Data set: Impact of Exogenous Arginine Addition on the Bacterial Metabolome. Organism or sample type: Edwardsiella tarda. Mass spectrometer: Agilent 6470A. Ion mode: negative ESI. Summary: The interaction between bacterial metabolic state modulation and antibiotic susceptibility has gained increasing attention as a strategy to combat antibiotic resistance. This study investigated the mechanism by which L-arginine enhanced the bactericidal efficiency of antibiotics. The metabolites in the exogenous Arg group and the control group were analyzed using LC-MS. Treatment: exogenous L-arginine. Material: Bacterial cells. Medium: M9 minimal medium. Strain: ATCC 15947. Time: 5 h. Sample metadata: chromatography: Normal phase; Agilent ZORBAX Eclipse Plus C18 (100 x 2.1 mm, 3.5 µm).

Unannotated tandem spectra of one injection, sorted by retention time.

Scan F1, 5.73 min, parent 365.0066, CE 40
           m/z  rel. int. [%]
       68.9946             25
       92.9949             22
       94.9937             31
      116.9948             27
      128.9953             46
      132.9893             25
      152.9949             30
      164.9967             29
      166.9922             25
      173.0021             45
      176.9967             23
      178.9923             30
      180.9907             30
      182.9864             22
      194.9875             60
      200.9971             72
      214.9942             22
      216.9899             36
      219.9091            100
      221.0038             80
      222.9823             27
      232.9830             23
      241.0098             65
      260.9766             30
      261.0179             31
      262.9940             32
      280.9854             31
      365.0026             89

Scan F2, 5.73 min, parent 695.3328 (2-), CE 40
           m/z  rel. int. [%]
       96.0079             26
       98.0236             20
      127.0492             12
      128.0333             12
      130.0862             41
      151.0853              8
      221.7588             10
      238.0812              8
      243.1686              9
      255.1092              7
      371.2400              6
      373.2100              8
      440.2230             11
      470.2289             56
      471.2319              7
      474.2045              7
      488.2377              9
      610.3267              9
      658.8209             10
      660.8076              9
      676.8398             23
      677.3158             12
      677.8267             11
      686.3269             75
      686.8280             29
      695.3244            100
      884.4102             32
      885.4024              9

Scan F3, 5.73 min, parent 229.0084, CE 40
           m/z  rel. int. [%]
       65.0020             20
       68.9946             22
       92.9943             42
       94.9935             22
      101.0193             10
      108.9893             12
      112.9844             22
      116.9944             29
      132.9895             27
      140.9947             52
      142.9917             33
      144.9898             16
      152.9955             40
      160.9848             24
      161.0012             54
      164.9960             17
      165.0159             11
      168.9895             25
      180.9902             64
      181.0081             25
      182.9882             13
      186.1133             20
      188.9962            100
      208.9843             46
      209.0028             83
      209.0232             18
      211.0977             12
      229.0110             78

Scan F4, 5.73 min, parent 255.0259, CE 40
           m/z  rel. int. [%]
       87.0074             18
       92.9945             36
      104.9944             45
      111.0041             16
      116.9945             15
      128.9943             28
      131.0103             24
      140.9948             14
      142.9913             58
      151.0164             52
      153.0911             38
      166.9922             45
      170.9868            100
      171.0233             16
      178.9917             17
      187.0000             24
      190.9932             35
      194.9869             56
      195.0066             21
      197.0818             15
      206.9868             23
      212.0460             43
      214.9935             68
      215.0140             13
      234.9804             18
      235.0018             31
      235.0212             11
      255.0280             18

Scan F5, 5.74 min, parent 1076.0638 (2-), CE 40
           m/z  rel. int. [%]
      170.0926              4
      180.0769              9
      193.1340              3
      215.1141              2
      222.1241              4
      228.1714              3
      240.1345              3
      339.2031              6
      452.2874              8
      513.2871              3
      538.2982             12
      539.2993              4
      594.2876              5
      619.2836              3
      636.3108             11
      637.3110              3
      651.3839             19
      652.3853              6
      680.3393              3
     1045.0427              6
     1045.5428              5
     1054.0494             13
     1054.5502             12
     1055.0519              5
     1067.0581             24
     1067.5576             24
     1068.0598             10
     1076.0630            100

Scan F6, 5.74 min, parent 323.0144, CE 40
           m/z  rel. int. [%]
       92.9943             23
       96.9589             19
      116.9273             67
      116.9943             17
      128.9948             24
      140.9946             19
      142.9919             20
      155.0105             16
      171.0056             31
      178.9921             72
      186.9991             22
      190.9923             21
      192.9885             40
      194.9866             19
      198.9996             68
      206.9866             23
      214.9940             29
      216.9893             54
      219.0066             59
      234.9804             19
      238.9914             20
      242.9877             24
      254.9882             25
      255.0266             20
      282.9774             60
      302.9869             29
      303.0074             20
      323.0190            100

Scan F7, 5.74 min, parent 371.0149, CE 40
           m/z  rel. int. [%]
       68.9944             10
       78.9578             12
       92.9942              8
      116.9945              9
      128.9957              9
      139.0757             14
      146.9871              9
      150.9991              9
      152.9960             14
      159.0437             10
      167.0107              9
      171.0058              8
      171.1019            100
      175.0395             10
      178.9920             16
      183.0052              9
      183.0656             27
      198.9996              8
      203.0120             12
      206.9877             15
      216.9895             11
      218.9855              8
      226.9933             13
      235.9254             12
      246.9995              8
      267.0114              9
      339.1220             30
      371.0150             32

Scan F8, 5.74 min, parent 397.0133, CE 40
           m/z  rel. int. [%]
       78.9578             42
       90.9324             37
       94.9936             27
      116.9273             28
      128.9952             30
      130.0861             24
      140.9947             28
      146.9225             42
      168.9891             25
      178.9919             32
      182.9877             30
      185.0012             26
      188.9966             26
      204.9897             31
      206.9873             31
      209.0040             27
      212.9958             47
      216.9895             47
      219.2252            100
      226.9924             29
      233.0040             41
      244.9831             28
      253.0114             23
      272.9786             40
      273.0165             32
      292.9844             26
      295.0042             24
      397.0116             88

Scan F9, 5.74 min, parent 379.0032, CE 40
           m/z  rel. int. [%]
       94.9934             19
       96.9586             16
      116.9943             24
      128.9955             24
      132.9892             21
      140.9950             34
      146.9603             48
      171.0050             27
      174.9552            100
      178.9919             45
      188.9958             26
      190.9927             19
      195.0070             16
      206.9875             45
      210.9986             29
      214.9923             19
      216.9908             20
      219.2293             28
      224.8281             16
      226.9943             37
      231.0069             16
      234.9806             17
      242.9433             27
      244.9863             17
      254.9868             26
      274.9967             40
      290.9867             18
      379.0051             86

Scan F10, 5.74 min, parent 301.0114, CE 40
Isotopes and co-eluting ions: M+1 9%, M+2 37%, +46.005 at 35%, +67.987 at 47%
           m/z  rel. int. [%]
       92.9944             11
      108.9892             12
      116.9944             20
      128.9948             53
      142.9913             10
      147.0051             11
      147.0438             24
      149.0012             22
      156.9898             41
      164.9955             11
      165.0549             53
      166.9924             19
      169.0076             15
      170.9863             11
      176.9961             82
      194.9875             16
      197.0025            100
      204.9887             15
      212.9972             11
      216.9884             17
      217.0087             39
      232.9821             23
      233.0423             25
      237.0166             16
      240.9907             11
      260.9741             23
      280.9855             21
      282.9955             12

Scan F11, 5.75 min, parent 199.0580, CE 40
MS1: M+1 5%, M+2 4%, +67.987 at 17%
           m/z  rel. int. [%]
       85.0647             19
       92.9945              2
      100.9324              2
      104.9945              5
      111.0042              1
      115.9195             12
      127.0758              1
      128.9947              3
      130.9430              5
      130.9934              1
      131.0704            100
      131.0949              1
      132.0739              3
      132.9896             15
      135.0052              3
      142.9914              2
      150.9994              1
      155.1071              2
      159.0054              2
      170.9869              5
      178.9923             13
      179.0118              3
      199.0594              3

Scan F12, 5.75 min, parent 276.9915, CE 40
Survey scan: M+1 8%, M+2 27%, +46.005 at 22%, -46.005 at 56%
           m/z  rel. int. [%]
       68.9943              2
       92.9948              3
      116.9946              5
      128.9956              9
      140.9950              6
      144.9896              3
      146.0810              2
      146.9870              4
      149.0014              2
      152.9957              3
      161.0023              4
      164.9963              4
      168.9904              5
      169.0074              2
      173.0214              2
      188.9966             11
      190.9918              3
      192.9890            100
      196.9853              3
      209.0032              4
      212.9958             25
      216.9913             13
      220.8897              5
      228.9901              7
      236.9983              8
      256.9853             12
      257.0132              5
      276.9920             21

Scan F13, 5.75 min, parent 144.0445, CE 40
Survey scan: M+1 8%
           m/z  rel. int. [%]
      115.9196              2
      116.0493              1
      144.0448            100

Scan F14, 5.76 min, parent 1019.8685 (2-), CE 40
           m/z  rel. int. [%]
      164.0707             15
      166.0614             10
      167.0454              7
      184.0724              6
      186.0558              6
      194.0925             10
      203.0823              6
      211.0360              6
      224.0678              6
      237.0987             19
      255.1093             28
      505.1725             23
      517.1721             17
      518.2031             14
      535.1838             16
      547.1833              8
      565.1934             20
      680.2261              6
      983.8476              7
      992.8502             18
      993.3514             21
     1001.8561             53
     1002.3565             44
     1002.8530             15
     1010.8601             96
     1011.3619             76
     1011.8591             22
     1019.8716            100

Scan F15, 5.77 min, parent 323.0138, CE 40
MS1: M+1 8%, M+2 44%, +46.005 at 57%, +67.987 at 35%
           m/z  rel. int. [%]
       92.9949             12
      116.9274            100
      128.9953             13
      136.0757             11
      140.9950              8
      166.9926              9
      171.0059             10
      178.9919             72
      180.9888              7
      183.0656             12
      190.9923              7
      191.0116              7
      192.9890             18
      194.9869              8
      195.0062              8
      198.9986             61
      206.9874              9
      214.9940             11
      216.9895             12
      219.0059             38
      239.0128             11
      242.9890             13
      254.9894             13
      262.9967             16
      282.9818             13
      283.0092              7
      302.9870             10
      303.0089             11

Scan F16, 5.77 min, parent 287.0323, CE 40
           m/z  rel. int. [%]
       92.9945             12
      108.9896              7
      116.9946             76
      123.0045              5
      128.9950              9
      140.9950              9
      142.9918              6
      143.0105             12
      152.9962              6
      154.9917             39
      163.0172             14
      170.9871             10
      174.9991              5
      178.9924             18
      182.9868            100
      183.0237              7
      190.9924             12
      199.0004              8
      202.9932             68
      206.9874             14
      207.0071              5
      218.9875             14
      222.9994             22
      226.9938             21
      238.9942              8
      247.0040             12
      266.9847             21
      287.0287             10

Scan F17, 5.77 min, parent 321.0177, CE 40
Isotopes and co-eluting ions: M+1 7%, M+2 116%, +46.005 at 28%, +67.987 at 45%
           m/z  rel. int. [%]
       92.9944             49
      102.9990             28
      116.9276             67
      116.9951             37
      123.0053             29
      128.9951            100
      140.9961             28
      149.0015             37
      156.9901             40
      166.9921             35
      169.0077             42
      176.9960             86
      192.9899             35
      194.9875             29
      197.0031             90
      204.9900             31
      212.9972             40
      214.9935             34
      216.9893             59
      217.0101             39
      220.0490             68
      232.9849             32
      237.0167             34
      240.9920             31
      252.9905             33
      257.0229             31
      280.9850             36
      300.9892             34

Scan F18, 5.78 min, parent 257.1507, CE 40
           m/z  rel. int. [%]
       92.9945              8
       94.9936              6
      102.9990             23
      104.9946              9
      116.9274             20
      123.0051              8
      125.0012              8
      126.0551              7
      130.0862             45
      132.9900             10
      140.9947             12
      143.0109              8
      152.9957             20
      157.0859              7
      161.0011              7
      168.9911              8
      170.9865              6
      173.0023             17
      185.1651             52
      188.9966             18
      193.0085             12
      208.9769              9
      209.0029              6
      216.9905             23
      225.0068             16
      228.9895              6
      236.9974             20
      257.1510            100

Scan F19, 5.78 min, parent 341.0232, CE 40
           m/z  rel. int. [%]
      128.9950              4
      140.9951              4
      164.9962              4
      169.0083              7
      173.0221              4
      185.0022              4
      188.9961              8
      192.9901              5
      193.0090              4
      205.0477            100
      206.0518              4
      209.0036              5
      212.9964              5
      213.0160              4
      216.9907             12
      220.9197             13
      236.9973             10
      252.9896              7
      254.9865              5
      257.0047              4
      273.0365             88
      274.0393              4
      280.9846              5
      283.0870              7
      300.9916              7
      311.0917              7
      320.9971              5
      326.1167              4

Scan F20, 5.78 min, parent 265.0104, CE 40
           m/z  rel. int. [%]
       68.9945             22
      112.9843             17
      115.9196             11
      116.9943             19
      128.9947             26
      130.9914             30
      132.9895             11
      137.0011             12
      140.9950             14
      153.0912             74
      156.9897             23
      161.0013             21
      176.9961             40
      178.9919             57
      180.9906             11
      181.0082             19
      184.9851             20
      194.9874             24
      197.0027             18
      197.0816             40
      204.9911             48
      205.0468             22
      216.9891             99
      220.9903             10
      224.9981             58
      244.9841            100
      245.0055             36
      265.0117            100

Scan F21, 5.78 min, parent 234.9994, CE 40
           m/z  rel. int. [%]
       68.9944             14
       80.9637              7
       87.9242             23
       92.9945              7
       99.0038              6
      102.9477             20
      103.9191             33
      111.0041              6
      116.9945             28
      126.9984              6
      128.9947             42
      131.0105              6
      136.9842              8
      140.9947              7
      146.9372             11
      147.0054              8
      151.0165             12
      158.0367              6
      159.0443             35
      166.9921             65
      170.9863              7
      174.9997              8
      186.9995             16
      194.9873             89
      195.0062             12
      206.9876             15
      214.9933            100
      235.0016             69

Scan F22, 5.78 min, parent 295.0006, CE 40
           m/z  rel. int. [%]
       68.9947             12
      116.9949             18
      118.9935             10
      140.9948             21
      142.9930             11
      143.0110             10
      146.9884             12
      158.9776             11
      162.9990             13
      166.9928             12
      168.9908             17
      171.0060             19
      178.9922             34
      182.9874             14
      186.9989             11
      190.9925             15
      191.0124             18
      206.9875             49
      211.0197             11
      220.2299             17
      226.9927             26
      230.9886             14
      234.9803             35
      249.0081             19
      254.9869             31
      266.9872             14
      274.9928             33
      295.0039            100

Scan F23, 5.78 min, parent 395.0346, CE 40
           m/z  rel. int. [%]
       78.9579             38
       92.9947             38
      102.9477             52
      112.9842             31
      116.9275             36
      128.9961             36
      146.9380             60
      163.0000             46
      166.9941             32
      167.0106             69
      178.9923             64
      183.0061             54
      187.0176             78
      188.9969             32
      190.9281             70
      202.9926             64
      203.0119             37
      206.9864             54
      207.0245             42
      210.9995             50
      218.9877             40
      219.9129            100
      222.9999             37
      226.9943             53
      227.2015             89
      231.0077             66
      247.0006             30
      250.9941             65

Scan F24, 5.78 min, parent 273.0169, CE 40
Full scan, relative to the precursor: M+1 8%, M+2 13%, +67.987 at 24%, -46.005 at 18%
           m/z  rel. int. [%]
       92.9945              4
      116.9946              4
      118.9917              1
      128.9946              7
      140.9944              1
      142.9914              2
      149.0007              8
      156.9896              1
      164.9955              2
      166.9920              4
      169.0072             17
      180.9896              2
      185.0016              3
      186.9982              1
      189.0138              8
      192.9910              2
      204.9892              4
      205.0477            100
      205.1063              1
      206.0509              2
      208.9842              3
      209.0213              2
      212.9970              5
      218.8188              2
      218.8460              2
      232.9820             10
      233.0042              3
      252.9872              7

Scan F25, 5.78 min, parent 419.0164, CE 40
           m/z  rel. int. [%]
       78.9579             13
       92.9950             12
      116.9943             11
      152.9948             12
      161.0005             11
      178.9919             21
      198.9987             11
      206.9873             13
      207.0077             14
      216.9881             15
      228.9893             27
      231.0076             11
      246.9997             15
      248.9958             14
      255.0078             11
      256.9843             24
      266.9862             18
      270.9223             83
      276.9891             13
      282.9861             15
      283.0843            100
      294.9825             26
      296.9985             11
      314.9860             18
      344.9416             16
      401.0083             13
      402.9301             34
      419.0156             36

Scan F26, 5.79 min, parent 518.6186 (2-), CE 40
           m/z  rel. int. [%]
       78.9578             25
       92.0243              1
       96.9683              7
      107.0351              5
      134.0461            100
      134.0709              2
      135.0511              2
      165.0107              2
      178.0185              3
      179.0262              6
      180.0341             11
      192.9892              2
      211.0004              8
      248.0972             37
      249.0996              2
      328.0446              2
      346.0554              5
      385.0694              1
      442.0791              3
      451.0887              1
      518.6183             20
      522.0453              2
      691.1804              1
      709.1922              6
      789.1496              1
      903.1987              5
      904.1992              1

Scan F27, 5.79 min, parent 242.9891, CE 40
           m/z  rel. int. [%]
       58.9927             11
       68.9945             15
       92.9939              8
      116.9948             16
      118.9651             18
      128.9956             92
      130.9915             23
      132.9885              8
      139.0744              8
      146.9602             66
      146.9855             14
      152.9959             17
      154.9913             14
      156.9889             10
      166.9921             25
      174.9553             86
      178.9908              7
      182.9855             16
      183.0657             11
      194.9870             31
      202.9920             27
      207.1009              7
      221.8574             10
      222.9794             32
      222.9997             13
      225.0066             12
      225.1126             22
      242.9863            100

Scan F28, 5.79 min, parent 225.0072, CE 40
           m/z  rel. int. [%]
       68.9945              8
       74.9894             10
       90.9984              4
       92.9945             18
      108.9896              4
      116.9950              5
      118.9928              4
      122.8929              4
      128.9948             11
      130.9917              6
      132.9899              5
      140.9954             10
      150.9884              5
      154.9918              4
      156.9897             18
      157.0857             13
      164.9968              7
      176.9961             18
      181.1227              7
      184.9851             12
      185.0034              6
      197.0028              4
      204.9893             87
      207.1018              4
      208.9758             90
      209.9758              6
      219.8563              9
      225.0085            100

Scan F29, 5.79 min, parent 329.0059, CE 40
           m/z  rel. int. [%]
       90.9322             90
       99.9246             50
      116.9948             35
      125.0964             42
      128.9950             57
      135.0444             34
      140.9950             41
      146.9225             54
      156.9899             43
      161.0015             35
      176.9959             63
      181.0078             61
      192.9283             46
      193.0480             32
      194.9876             32
      200.9968             44
      204.9906             71
      209.0786            100
      224.9962             60
      240.9885             73
      244.9818             35
      245.0053             54
      248.9987             40
      261.0324             35
      261.1343             34
      268.9799             60
      283.1178             32
      288.9917             44

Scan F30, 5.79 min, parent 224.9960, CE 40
           m/z  rel. int. [%]
       68.9945              9
       74.9894              7
       92.9945             17
       96.9590              5
      108.9896              5
      116.9945              5
      118.9925              4
      128.9947             11
      130.9913              6
      132.9893              5
      135.0054              4
      140.9955              7
      150.9880              6
      154.9918              7
      156.9898             14
      157.0861             13
      161.0011              3
      164.9960              5
      176.9961             16
      181.1225              8
      184.9843             12
      185.0024              7
      196.9845              4
      197.0030              4
      204.9894            100
      207.1024              4
      208.9757             92
      209.9759              4

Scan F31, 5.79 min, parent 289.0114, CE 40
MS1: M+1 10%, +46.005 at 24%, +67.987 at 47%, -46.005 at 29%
           m/z  rel. int. [%]
       92.9944             28
       94.9928             28
      102.9987             36
      111.0051             24
      114.9987             44
      116.9946             81
      128.9951             46
      135.0051            100
      137.0013             33
      144.9900             28
      152.9955             37
      154.9913             44
      155.0115             84
      164.9962             71
      182.9873             35
      185.0023             54
      200.9973             46
      204.9910             44
      205.0060             41
      220.9835             25
      221.0028             24
      225.0161             56
      228.9891             50
      240.9885             46
      248.9764             25
      249.0015             49
      268.9838             52
      269.0078             34

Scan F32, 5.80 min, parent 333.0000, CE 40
           m/z  rel. int. [%]
      108.9892             10
      116.9945             23
      128.9950             12
      135.0299             26
      140.9947             35
      154.9917             15
      161.0007             39
      166.9915             10
      168.9901             17
      178.9924             21
      181.0076             22
      182.9867             14
      188.9962             71
      206.9870             13
      209.0026             75
      216.9893             16
      219.2636             30
      228.9883             11
      229.0097             63
      231.0064             10
      244.9826             21
      249.0174             40
      252.9910             10
      269.0235             10
      272.9764             10
      292.9857             14
      312.9938             19
      332.9953            100

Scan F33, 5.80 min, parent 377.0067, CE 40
           m/z  rel. int. [%]
       99.9248             29
      140.9950             45
      145.0090             28
      161.0014             37
      169.0265             41
      176.9969             32
      178.9933             32
      185.0020             33
      188.9958             40
      193.0099             31
      204.9898             54
      205.0100             37
      206.9871             32
      209.0027             62
      212.9963             48
      221.7965             78
      224.9964             37
      229.0102             29
      233.0030             61
      240.9884             32
      253.0116             32
      268.9849             37
      276.9920             29
      284.9756             36
      356.9978             33
      358.9983             29
      363.0063             45
      377.0112            100

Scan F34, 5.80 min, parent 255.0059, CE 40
           m/z  rel. int. [%]
       87.0076             13
       92.9944             28
      104.9945             34
      111.0041             20
      116.9947             20
      128.9945             39
      131.0100             22
      140.9952             16
      142.9914             39
      151.0164             51
      166.9923             54
      167.0110             12
      170.9868             78
      171.0235             16
      178.9913             21
      186.9997             23
      190.9935             28
      194.9873             80
      195.0067             20
      206.9875             23
      212.0464             39
      214.9931            100
      215.0134             16
      219.8778             24
      234.9806             17
      235.0014             38
      235.0214             15
      255.0088             26

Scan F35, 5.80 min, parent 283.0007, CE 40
           m/z  rel. int. [%]
      111.0040              6
      116.9272              9
      116.9943              8
      128.9948             13
      132.9896              6
      135.0438              8
      154.9917             13
      156.9899              7
      159.0056             12
      166.9919             14
      174.9985              6
      176.9958              6
      178.9917             13
      179.0116             12
      194.9865             28
      195.0080              6
      198.9983              8
      199.0182              7
      212.0824             10
      214.9931             13
      216.9889             11
      219.2232              6
      222.9806             21
      238.9999              6
      240.0774            100
      242.9863             22
      262.9929             26
      283.0040             81

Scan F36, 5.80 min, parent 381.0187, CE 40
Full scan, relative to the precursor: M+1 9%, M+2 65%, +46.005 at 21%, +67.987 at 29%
           m/z  rel. int. [%]
       92.9944             23
      116.9942             22
      140.9948             33
      152.9949             48
      161.0005             25
      173.0012             78
      178.9916             32
      182.9873             23
      188.9958             49
      190.9921             31
      193.0076            100
      209.0024             47
      210.1490             27
      213.0145             58
      216.9903             70
      228.9886             43
      229.0097             27
      233.0209             24
      236.9964             74
      238.9929             24
      252.9888             22
      256.9828             46
      257.0054             41
      259.0020             23
      275.1385             36
      277.0152             24
      300.9942             24
      313.1880             44

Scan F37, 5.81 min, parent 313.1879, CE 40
           m/z  rel. int. [%]
      116.9943              7
      140.9947             13
      161.0009              8
      164.9959              5
      176.9950              5
      178.9921             11
      180.9887              7
      185.0021              7
      188.9957             14
      192.1391             11
      204.9904              5
      206.9861              5
      209.0025             12
      210.1492             84
      211.1523              5
      216.9890             12
      224.9960              7
      227.1762             17
      228.0083              5
      229.0086              7
      244.9817             12
      252.9900              8
      253.1557             34
      270.1822             49
      272.9776              7
      273.0015              5
      292.9850              9
      313.1877            100

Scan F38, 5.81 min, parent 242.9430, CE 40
           m/z  rel. int. [%]
       58.9923             10
       68.9945             14
       92.9945             11
      104.9938              7
      116.9945             23
      118.9652             22
      128.9956             97
      130.9915             22
      146.9601             90
      146.9868             15
      152.9956             16
      154.9921             16
      156.9888              8
      166.9919             23
      174.9553            100
      174.9979              9
      178.9911             14
      182.9854             24
      183.0043              9
      194.9871             32
      202.9917             33
      203.0117              7
      207.0999              9
      222.9792             35
      223.0034             18
      223.0191              7
      225.0070             18
      225.1128             20

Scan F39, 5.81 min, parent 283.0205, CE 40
           m/z  rel. int. [%]
      111.0042              6
      116.9271              9
      116.9946              8
      128.9948             12
      132.9895              7
      135.0439              8
      138.9990              7
      154.9919             13
      156.9896             11
      159.0052             14
      163.0604              6
      166.9920             15
      174.9988              7
      176.9958              6
      178.9916             17
      179.0115             18
      194.9867             28
      195.0078              9
      198.9985             11
      199.0178              8
      202.9931              6
      212.0828              9
      214.9924             19
      216.9890             15
      222.9806             29
      240.0775            100
      242.9866             30
      262.9935             33

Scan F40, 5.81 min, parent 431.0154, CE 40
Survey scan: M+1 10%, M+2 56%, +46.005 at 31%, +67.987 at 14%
           m/z  rel. int. [%]
       63.9642              9
       68.9945              9
       78.9578            100
       92.9941             15
       94.9933             10
      116.9272             11
      178.9920             15
      190.9920             26
      202.9922             28
      216.9894             15
      218.9872             29
      219.0082             11
      219.1533             23
      219.1793             58
      222.9988             36
      238.9932             18
      240.9888             19
      243.0052             22
      263.0126             16
      266.9877             22
      286.9929             18
      338.3687              9
      346.9204             11
      411.0083             16

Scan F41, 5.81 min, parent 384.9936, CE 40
           m/z  rel. int. [%]
       92.9943             10
       96.9588              8
      112.9844            100
      116.9272              8
      116.9943             10
      128.9956             14
      151.0247             13
      152.9956             10
      166.9915             14
      173.0019             11
      180.9722             10
      194.9871              8
      200.9963             10
      204.9889             12
      216.9892             31
      219.1237              9
      219.1694             10
      221.0043             10
      224.8088             10
      232.9828             11
      236.9953             14
      240.9883              9
      241.0121              8
      248.9595             13
      260.9758              7
      280.9850             10
      344.9814              9
      364.9971              8

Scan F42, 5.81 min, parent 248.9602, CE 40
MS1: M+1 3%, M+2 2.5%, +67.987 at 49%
           m/z  rel. int. [%]
       68.9946              3
       92.9946              4
      108.9895              3
      112.9844            100
      116.9944             14
      132.9894              4
      140.9947              8
      144.9899              3
      154.9915              5
      161.0013              8
      164.9960              8
      165.0912              8
      168.9898              3
      178.9926              3
      180.9904              6
      181.0085              5
      181.0491              3
      182.9866             11
      185.0023              4
      188.9963             13
      200.9960              6
      205.0093              2
      208.9841              5
      209.0042             10
      220.9837              3
      221.0040              2
      228.9886             17
      229.0107              5

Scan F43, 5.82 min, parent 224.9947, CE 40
           m/z  rel. int. [%]
       68.9944              5
       74.9895              7
       90.9977              2
       92.9945             11
      111.0046              2
      116.9946              3
      118.9930              2
      128.9948              8
      130.9918              3
      135.0053              2
      140.9949              5
      150.9867              5
      152.9675              2
      154.9917              7
      156.9897             10
      157.0861              3
      158.9875              2
      164.9955              5
      176.9959             10
      181.1227              2
      184.9851              7
      185.0032              4
      197.0034              2
      204.9892            100
      207.1037              2
      208.9757             69
      208.9988              2
      209.9758              4

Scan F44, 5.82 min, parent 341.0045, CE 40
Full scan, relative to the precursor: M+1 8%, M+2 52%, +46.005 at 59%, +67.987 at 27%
           m/z  rel. int. [%]
       84.0442              9
       92.9942              9
      128.9953             15
      140.9946              9
      161.0018             10
      166.9919             12
      169.0078             12
      178.9919              9
      185.0011              9
      188.9959             14
      192.9893              9
      204.9901              9
      205.0475             53
      209.0035              9
      212.9964             11
      216.9891            100
      217.0106              9
      232.9822              9
      233.0055             11
      236.9953             55
      252.9895             18
      254.9870             10
      257.0034             19
      273.0407             34
      280.9853             16
      300.9906             23
      320.9845             13
      341.0059             76

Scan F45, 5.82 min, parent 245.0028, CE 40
           m/z  rel. int. [%]
       68.9945              7
      128.9948              3
      130.9914              2
      133.0647              3
      156.9898              3
      161.0014              1
      176.9964              4
      177.0544              4
      178.9919              3
      180.9408              1
      180.9887            100
      181.0265              1
      181.9920              1
      184.9845              2
      185.0024              1
      197.0025              1
      204.9895             15
      216.9889              4
      224.9962              9
      225.0165              1
      245.0052              8

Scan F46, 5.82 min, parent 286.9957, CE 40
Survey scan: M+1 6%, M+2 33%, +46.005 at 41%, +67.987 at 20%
           m/z  rel. int. [%]
       92.9945             15
      108.9894             11
      116.9946             82
      128.9954              8
      132.9897              8
      140.9950             11
      143.0097             13
      152.9955             11
      154.9916             45
      163.0166             22
      170.9867              9
      174.9983              7
      178.9918             24
      182.9867            100
      183.0235              8
      190.9928             13
      192.9888              7
      198.9997             12
      202.9930             72
      206.9870             24
      218.9871             17
      219.7970             15
      222.9991             29
      226.9930             28
      238.9939              9
      247.0018             18
      266.9839             32
      286.9966             27

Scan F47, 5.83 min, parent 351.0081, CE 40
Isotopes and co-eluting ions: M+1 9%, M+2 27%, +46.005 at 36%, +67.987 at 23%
           m/z  rel. int. [%]
      116.9949             13
      128.9950             16
      140.9948             34
      152.9963             13
      154.9916             18
      161.0010             11
      166.9936             11
      176.9956             11
      178.9920             94
      182.9870             14
      194.9865             11
      197.0031             13
      198.9987             42
      206.9869             93
      214.9928             13
      216.9889             20
      217.8507             62
      220.9842             12
      226.9932             95
      242.9868             13
      247.0000            100
      267.0083             50
      283.0835             59
      287.0117             14
      290.9894             11
      310.9974             15
      330.9975             16
      351.0046             60

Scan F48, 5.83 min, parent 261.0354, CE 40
           m/z  rel. int. [%]
       90.9323             14
       94.9936              8
       99.9244              9
      115.9191              6
      116.9946              6
      125.0961              7
      127.0755              8
      128.9951             10
      144.9899              6
      146.9228              8
      146.9864              7
      152.9953              7
      154.9918              7
      166.9918              6
      167.0683             18
      170.9866              6
      173.0014              8
      187.0969              7
      192.9911              7
      193.0476            100
      200.9963             10
      219.8139              6
      220.9805              8
      221.0051             12
      232.9832              6
      240.9858             13
      241.0105              6
      261.0358             46

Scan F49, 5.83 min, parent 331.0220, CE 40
           m/z  rel. int. [%]
       92.9276             38
       92.9948             26
      116.9947             32
      128.9949             47
      138.9986             31
      140.9944             40
      143.0100             45
      159.0051             47
      163.0163             36
      178.9914            100
      179.0110             31
      182.9874             26
      186.9998             64
      194.9875             35
      198.9985             32
      202.9925             39
      206.9865             76
      207.0069             57
      214.9935             32
      216.9886             30
      219.7881             65
      226.9928             81
      227.0139             29
      244.9830             24
      246.9972             53
      250.9940             25
      270.9817             31
      290.9901             47

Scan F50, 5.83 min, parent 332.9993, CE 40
           m/z  rel. int. [%]
      116.9270             19
      116.9946             18
      128.9946             11
      135.0300             11
      140.9946             28
      161.0008             33
      168.9895             15
      178.9917             17
      179.0113             11
      181.0073             18
      182.9868              9
      188.9961             68
      204.9893             13
      206.9863             17
      209.0026             67
      216.9884             18
      220.0940             11
      224.9960             12
      228.9879             10
      229.0090             45
      244.9820             18
      249.0176             26
      252.9914             10
      269.0225             10
      272.9743             16
      292.9806             15
      312.9841             20
      332.9949            100

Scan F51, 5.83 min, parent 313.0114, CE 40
           m/z  rel. int. [%]
       68.9943              7
      116.9943              9
      128.9947             10
      140.9948             20
      161.0011              8
      164.9957              8
      168.9908              7
      176.9953              7
      178.9917             16
      180.9886             12
      181.0072              7
      188.9959             21
      189.0157              7
      192.1384             13
      206.9865              9
      209.0023             18
      210.1493            100
      216.9886             16
      219.7460             14
      227.1755             20
      228.9886              8
      229.0092             10
      244.9820             19
      252.9888             11
      253.1556             42
      270.1823             59
      272.9782             12
      292.9863             14
